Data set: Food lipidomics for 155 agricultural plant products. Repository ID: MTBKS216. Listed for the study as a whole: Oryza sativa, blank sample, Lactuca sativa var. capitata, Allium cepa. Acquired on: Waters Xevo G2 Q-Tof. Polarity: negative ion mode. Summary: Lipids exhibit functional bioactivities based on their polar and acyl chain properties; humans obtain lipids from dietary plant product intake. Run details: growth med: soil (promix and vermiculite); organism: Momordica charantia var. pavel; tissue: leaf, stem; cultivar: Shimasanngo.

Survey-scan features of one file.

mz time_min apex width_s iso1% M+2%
898.529 2.92 3.4e2 4 - -
374.135 2.92 2.8e2 3 - -
957.476 2.93 3.2e2 4 - -
934.578 2.93 2.0e2 6 - -
882.556 2.94 3.6e2 5 - -
775.482 2.94 2.3e2 3 - -
144.880 2.95 3.0e2 3 - -
137.034 2.95 2.0e2 7 - -
833.503 2.96 5.4e2 4 - -
845.482 2.96 3.2e2 3 - -
693.454 2.96 2.7e2 6 - -
119.022 2.96 2.1e2 3 - -
130.040 2.96 2.0e2 9 - -
513.308 2.97 7.7e2 4 - -
790.532 2.97 6.2e2 5 - -
890.538 2.97 5.2e2 4 - -
894.528 2.97 2.7e2 5 - -
833.517 2.98 7.9e2 5 68 -
949.512 2.98 7.6e2 4 42 -
291.196 2.98 3.8e2 3 - -
528.294 2.98 2.1e2 5 - -
850.501 3.00 5.3e2 5 - -
949.483 3.00 3.8e2 4 - -
887.486 3.00 3.6e2 3 48 -
781.483 3.00 2.8e2 5 - -
932.584 3.00 2.8e2 5 - -
281.250 3.00 5.1e2 3 - -
631.426 3.00 3.1e2 5 - -
610.384 3.00 2.0e2 5 - -
634.407 3.01 7.6e2 4 30 -
669.447 3.01 6.0e2 5 - -
829.516 3.01 2.8e2 3 - -
694.451 3.02 4.2e2 3 - -
840.539 3.04 2.8e2 3 - -
824.508 3.04 2.0e2 4 - -
949.577 3.04 5.0e2 1 - -
322.718 3.04 2.6e2 1 - -
829.526 3.04 2.3e2 3 - -
123.058 3.04 2.2e2 2 - -
696.476 3.04 2.1e2 3 - -
136.053 3.05 2.3e2 1 - -
670.465 3.05 2.3e2 3 - -
609.380 3.05 4.4e2 3 - -
872.568 3.05 3.5e2 2 80 -
101.933 3.06 3.6e2 3 - -
992.574 3.06 3.0e2 2 - -
144.923 3.06 2.6e2 2 - -
255.822 3.06 2.3e2 4 - -
832.538 3.06 3.9e2 5 - -
834.511 3.06 3.0e2 2 - -
257.815 3.06 3.0e2 4 - -
811.521 3.06 2.5e2 2 - -
937.568 3.06 2.2e2 5 - -
106.043 3.06 2.0e2 12 - -
148.054 3.07 3.5e2 3 - -
221.844 3.07 2.8e2 5 - -
1043.551 3.07 2.4e2 2 - -
894.586 3.07 2.2e2 6 - -
982.567 3.07 2.2e2 4 - -
991.578 3.07 4.7e2 4 95 -
695.468 3.07 3.6e2 8 - -
929.584 3.07 2.5e2 6 - -
195.811 3.08 7.2e2 7 - -
975.602 3.08 5.2e2 5 48 14
793.502 3.08 4.2e2 3 - -
930.603 3.08 3.9e2 4 - -
1008.571 3.08 2.8e2 2 - -
821.526 3.08 2.6e2 4 - -
981.574 3.09 3.9e2 4 - -
823.463 3.10 7.5e2 1 - -
824.543 3.10 6.6e2 7 - -
136.049 3.10 2.6e2 6 - -
828.513 3.10 2.5e2 4 - -
944.567 3.10 2.2e2 3 - -
866.597 3.10 2.0e2 5 - -
876.537 3.10 2.0e2 3 - -
1017.599 3.10 2.0e2 3 - -
794.528 3.11 3.0e2 3 - -
867.601 3.11 2.6e2 4 - -
121.037 3.11 5.2e2 1 - -
927.567 3.11 3.9e2 4 - -
670.462 3.11 2.6e2 8 - -
201.800 3.11 2.1e2 4 - -
811.470 3.12 7.0e2 3 28 -
691.430 3.12 3.0e2 16 - -
825.536 3.12 2.9e2 7 - -
736.248 3.12 2.8e2 3 - -
840.562 3.12 2.2e2 3 - -
812.504 3.12 2.0e2 2 - -
824.555 3.13 4.0e2 5 - -
912.595 3.13 2.4e2 7 - -
759.485 3.13 2.3e2 3 - -
832.537 3.14 7.9e2 7 58 -
853.531 3.14 4.5e2 6 - -
101.936 3.14 3.2e2 4 - -
840.542 3.14 3.0e2 4 - -
649.437 3.14 3.0e2 3 - -
134.035 3.14 2.2e2 6 - -
637.426 3.15 4.2e2 5 - -
852.516 3.15 2.8e2 5 - -
827.489 3.15 2.8e2 7 - -
930.608 3.15 2.7e2 7 - -
693.456 3.16 4.5e2 8 - -
823.543 3.18 7.4e2 3 - -
728.487 3.18 4.3e2 4 - -
911.586 3.18 3.2e2 6 - -
928.604 3.18 2.2e2 5 - -
672.453 3.18 2.0e2 4 - -
910.594 3.19 3.6e2 10 - -
698.290 3.19 3.0e2 3 - -
197.810 3.21 3.7e2 8 - -
978.427 3.22 2.2e2 5 - -
856.501 3.24 3.7e2 6 - -
884.563 3.26 3.6e2 9 - -
967.562 3.26 3.2e2 3 - -
801.540 3.27 5.4e2 6 - -
872.578 3.27 3.6e2 5 - -
861.590 3.28 4.4e2 5 - -
611.384 3.28 2.5e2 3 - -
795.528 3.28 2.2e2 3 - -
970.537 3.29 4.9e2 4 96 -
121.041 3.30 2.6e2 4 - -
123.055 3.30 2.6e2 5 - -
671.478 3.30 7.8e2 6 31 -
860.578 3.30 6.6e2 5 - -
322.720 3.30 3.1e2 3 - -
840.533 3.30 6.4e2 3 - -
693.443 3.30 4.5e2 2 - -
906.626 3.30 3.3e2 3 - -
803.487 3.31 7.6e2 4 - -
816.539 3.31 4.8e2 4 - -
122.032 3.31 3.1e2 2 - -
136.052 3.31 2.7e2 8 - -
696.487 3.31 2.7e2 3 - -
774.534 3.32 6.3e2 2 29 -
199.805 3.32 6.2e2 9 - -
221.842 3.32 5.5e2 3 - -
935.464 3.32 2.1e2 3 - -
836.552 3.33 3.0e2 4 - -
831.528 3.33 2.0e2 4 - -
867.516 3.35 3.8e2 4 - -
855.534 3.35 3.0e2 2 - -
728.512 3.35 2.1e2 3 - -
794.500 3.35 5.8e2 2 54 -
929.594 3.35 3.1e2 5 - -
740.460 3.35 2.7e2 2 - -
865.393 3.35 2.4e2 3 70 -
884.508 3.35 2.1e2 2 - -
672.456 3.35 2.3e2 5 - -
623.403 3.36 6.8e2 3 - -
936.621 3.36 4.2e2 8 - -
695.462 3.36 3.3e2 4 - -
613.399 3.36 2.8e2 2 - -
802.554 3.36 3.9e2 2 - -
787.514 3.36 3.6e2 6 - -
1160.623 3.37 2.8e2 2 - -
958.546 3.39 3.6e2 3 - -
818.478 3.40 6.8e2 5 - -
322.718 3.40 3.9e2 4 - -
937.478 3.40 2.7e2 5 - -
908.497 3.40 2.5e2 4 - -
144.882 3.41 4.2e2 11 - -
134.037 3.41 2.7e2 5 - -
840.658 3.41 2.5e2 4 - -
887.583 3.41 2.1e2 5 - -
1069.522 3.44 4.4e2 5 - -
320.718 3.44 3.5e2 5 - -
695.475 3.44 3.1e2 4 - -
727.464 3.44 2.3e2 3 - -
789.493 3.44 7.9e2 4 - -
946.530 3.44 7.6e2 2 83 56
818.539 3.44 6.1e2 3 - -
1007.544 3.44 3.6e2 3 - -
713.508 3.44 2.5e2 3 - -
672.467 3.44 2.5e2 4 - -
106.041 3.44 2.2e2 7 - -
160.838 3.44 2.0e2 2 - -
827.503 3.45 7.5e2 2 - -
813.489 3.45 6.6e2 3 - -
909.558 3.45 6.1e2 3 - -
814.495 3.46 6.8e2 2 - -
867.519 3.46 5.1e2 3 - -
835.546 3.46 5.0e2 2 - -
889.586 3.46 4.8e2 3 - -
693.454 3.46 3.9e2 3 - -
886.579 3.46 3.0e2 5 - -
779.518 3.46 2.7e2 3 - -
144.925 3.46 2.4e2 2 - -
158.978 3.46 7.7e2 4 - -
843.507 3.46 7.0e2 2 - -
669.451 3.46 6.6e2 6 51 -
219.846 3.46 4.3e2 3 - -
769.509 3.46 3.2e2 2 - -
728.264 3.46 2.8e2 1 - -
123.054 3.46 2.5e2 2 - -
745.534 3.47 3.5e2 4 - -
691.427 3.47 3.4e2 4 - -
712.495 3.47 7.5e2 1 - -
730.492 3.47 7.5e2 3 - -
180.840 3.47 7.2e2 9 - -
158.974 3.47 7.2e2 6 - -
671.462 3.47 6.0e2 7 - -
809.510 3.47 5.8e2 1 - -
699.519 3.47 5.7e2 4 - -
1007.526 3.47 2.6e2 1 - -
796.523 3.48 4.6e2 11 - -
996.528 3.48 4.5e2 2 - -
121.043 3.48 2.3e2 13 - -
881.530 3.48 2.0e2 2 - -
767.478 3.50 7.5e2 9 - -
806.398 3.50 2.9e2 9 - -
862.584 3.52 7.7e2 9 31 -
765.482 3.52 5.8e2 7 - -
986.595 3.52 5.1e2 7 - -
840.436 3.55 3.8e2 7 - -
176.849 3.59 2.8e2 16 - -
885.356 3.62 2.2e2 11 - -
845.414 3.64 5.1e2 7 - -
100.929 3.64 3.9e2 26 - -
1476.050 3.68 6.2e2 7 - -
813.549 3.70 2.5e2 17 - -
771.517 3.70 2.1e2 11 - -
180.836 3.76 4.2e2 20 - -
158.976 3.79 7.9e2 7 - -
699.479 3.83 4.5e2 9 - -
1487.046 3.86 2.7e2 13 - -
1545.028 3.86 2.5e2 11 - -
1559.077 3.89 3.3e2 18 - -
846.437 3.93 2.3e2 15 - -
822.434 3.99 5.6e2 13 - -
384.358 3.99 4.3e2 9 - -
1487.026 3.99 4.0e2 20 - -
775.546 3.99 3.9e2 13 - -
1517.089 4.02 3.7e2 18 - -
889.398 4.02 2.9e2 12 - -
1409.003 4.02 2.3e2 8 - -
1582.095 4.06 3.1e2 10 - -
137.010 4.06 2.9e2 9 - -
767.543 4.09 4.8e2 9 - -
615.505 4.09 4.8e2 6 - -
758.499 4.09 3.7e2 13 - -
670.444 4.09 3.0e2 11 - -
817.546 4.11 3.0e2 7 - -
142.883 4.11 2.6e2 15 - -
778.557 4.12 4.1e2 7 - -
785.533 4.12 2.1e2 6 - -
100.933 4.14 7.1e2 8 - -
773.532 4.14 6.6e2 5 72 -
843.551 4.14 3.5e2 7 - -
831.504 4.14 1.9e2 8 - -
835.559 4.15 6.7e2 7 - -
918.649 4.17 7.9e2 6 - -
837.549 4.17 7.2e2 6 - -
790.515 4.17 6.2e2 9 - -
299.201 4.17 2.8e2 20 - -
1438.033 4.17 2.2e2 12 - -
1561.135 4.19 4.4e2 7 - -
887.577 4.19 3.8e2 6 - -
159.979 4.19 2.5e2 7 - -
1528.079 4.21 7.0e2 9 - -
989.626 4.21 5.1e2 7 - -
729.536 4.21 4.8e2 7 - -
1522.095 4.21 2.6e2 10 - -
822.544 4.25 4.7e2 8 - -
601.527 4.25 3.4e2 5 - -
122.037 4.27 2.8e2 7 - -
819.544 4.30 4.7e2 9 - -
1508.089 4.32 5.1e2 6 - -
1509.070 4.32 4.3e2 5 - -
792.541 4.32 3.8e2 9 - -
965.629 4.32 3.0e2 5 - -
984.511 4.32 2.9e2 9 - -
1587.138 4.32 2.9e2 8 - -
775.567 4.34 3.5e2 8 - -
846.493 4.34 3.2e2 5 - -
144.880 4.34 3.1e2 7 - -
897.617 4.34 3.1e2 5 - -
123.057 4.34 2.1e2 12 - -
671.469 4.35 3.2e2 12 - -
1524.100 4.37 5.3e2 8 - -
824.538 4.37 3.5e2 4 - -
880.532 4.37 2.5e2 5 - -
719.534 4.37 2.3e2 13 - -
695.469 4.39 5.9e2 8 - -
844.571 4.39 2.8e2 8 - -
1584.126 4.39 2.7e2 8 - -
728.529 4.40 6.1e2 4 - -
144.883 4.40 3.6e2 13 - -
842.591 4.42 7.3e2 6 - -
845.559 4.42 5.4e2 9 - -
838.568 4.42 3.7e2 5 - -
837.578 4.43 4.4e2 4 - -
839.570 4.43 3.5e2 4 - -
685.485 4.43 3.3e2 5 - -
1588.133 4.43 3.3e2 4 - -
994.532 4.44 5.3e2 10 - -
827.555 4.44 5.3e2 6 - -
989.650 4.44 4.1e2 3 - -
933.493 4.46 6.1e2 5 - -
929.478 4.46 2.0e2 5 - -
1031.519 4.47 3.6e2 7 - -
199.805 4.49 7.9e2 5 - -
1096.390 4.49 7.6e2 5 72 -
983.503 4.49 6.2e2 5 - -
1022.527 4.49 5.1e2 7 - -
954.303 4.49 3.7e2 3 - -
320.717 4.49 3.7e2 6 - -
950.501 4.49 3.1e2 6 - -
1028.553 4.49 2.8e2 4 - -
1072.521 4.49 2.0e2 6 - -
1014.531 4.51 6.7e2 8 - -
1052.435 4.51 5.5e2 5 - -
1020.490 4.51 3.8e2 10 - -
322.717 4.51 2.6e2 9 - -
993.525 4.53 7.5e2 9 46 93
1087.367 4.53 5.5e2 5 - -
972.506 4.53 4.8e2 9 - -
1010.518 4.53 3.3e2 5 - -
1025.552 4.53 3.0e2 7 - -
1035.562 4.53 2.4e2 5 - -
977.542 4.53 2.0e2 7 - -
975.524 4.55 3.9e2 6 - -
979.507 4.55 2.6e2 7 - -
515.431 4.56 6.9e2 7 - -
940.558 4.56 6.4e2 3 - -
134.037 4.56 4.1e2 6 - -
1019.486 4.56 2.9e2 11 - -
854.572 4.56 2.5e2 8 - -
922.636 4.58 7.5e2 5 57 -
794.553 4.58 4.1e2 8 - -
693.443 4.58 3.7e2 3 - -
180.844 4.59 5.4e2 7 - -
1011.531 4.60 7.4e2 5 - -
947.659 4.60 5.1e2 5 - -
687.480 4.60 4.1e2 5 - -
747.519 4.60 3.8e2 7 - -
816.561 4.60 3.5e2 5 - -
299.206 4.60 3.1e2 5 - -
712.503 4.60 2.9e2 4 - -
845.557 4.60 2.8e2 4 - -
852.596 4.60 3.6e2 3 - -
695.456 4.60 3.1e2 5 - -
813.550 4.60 2.9e2 8 - -
895.625 4.60 2.6e2 2 - -
749.535 4.60 2.2e2 3 - -
109.042 4.61 6.4e2 7 - -
1013.536 4.61 5.7e2 3 - -
792.534 4.61 5.6e2 4 - -
771.571 4.61 4.8e2 6 - -
823.549 4.61 3.3e2 11 63 -
670.458 4.61 2.7e2 4 - -
969.629 4.61 2.5e2 4 - -
870.602 4.62 2.8e2 2 - -
873.567 4.62 2.1e2 4 - -
584.528 4.63 6.2e2 4 30 -
714.492 4.63 2.4e2 4 - -
136.050 4.63 2.4e2 12 - -
669.449 4.64 5.5e2 13 - -
824.544 4.64 4.0e2 7 - -
739.512 4.64 3.6e2 4 - -
848.586 4.65 6.8e2 7 - -
882.549 4.65 5.0e2 6 - -
944.564 4.65 4.8e2 6 - -
713.498 4.65 3.2e2 7 - -
860.604 4.66 2.0e2 4 - -
770.568 4.67 7.7e2 7 - -
869.609 4.67 2.4e2 11 - -
812.538 4.68 6.8e2 5 - -
777.555 4.68 4.5e2 4 - -
425.396 4.68 2.5e2 4 - -
715.538 4.68 5.3e2 9 - -
841.566 4.68 2.4e2 3 - -
945.593 4.68 2.3e2 6 - -
819.563 4.70 6.5e2 4 - -
583.531 4.70 4.0e2 4 - -
873.579 4.70 3.0e2 8 - -
712.487 4.70 2.7e2 12 - -
824.552 4.70 2.1e2 6 - -
1028.521 4.70 2.0e2 10 - -
195.812 4.71 3.8e2 8 - -
947.538 4.71 2.0e2 6 - -
983.519 4.72 2.3e2 4 - -
843.587 4.74 6.3e2 4 - -
1004.540 4.74 6.0e2 4 - -
872.566 4.74 5.2e2 10 - -
1000.525 4.74 4.8e2 4 - -
1020.525 4.74 4.6e2 5 - -
1070.540 4.74 2.8e2 5 - -
995.694 4.76 7.2e2 6 - -
1002.545 4.76 6.9e2 6 - -
967.508 4.77 7.1e2 10 - -
995.519 4.77 4.4e2 6 59 -
142.884 4.77 3.6e2 13 - -
635.491 4.79 5.5e2 6 - -
993.511 4.79 3.8e2 7 - -
320.718 4.79 3.2e2 10 - -
826.555 4.79 3.0e2 8 - -
589.520 4.81 4.6e2 5 - -
106.043 4.81 2.0e2 12 - -
827.578 4.82 7.8e2 6 - -
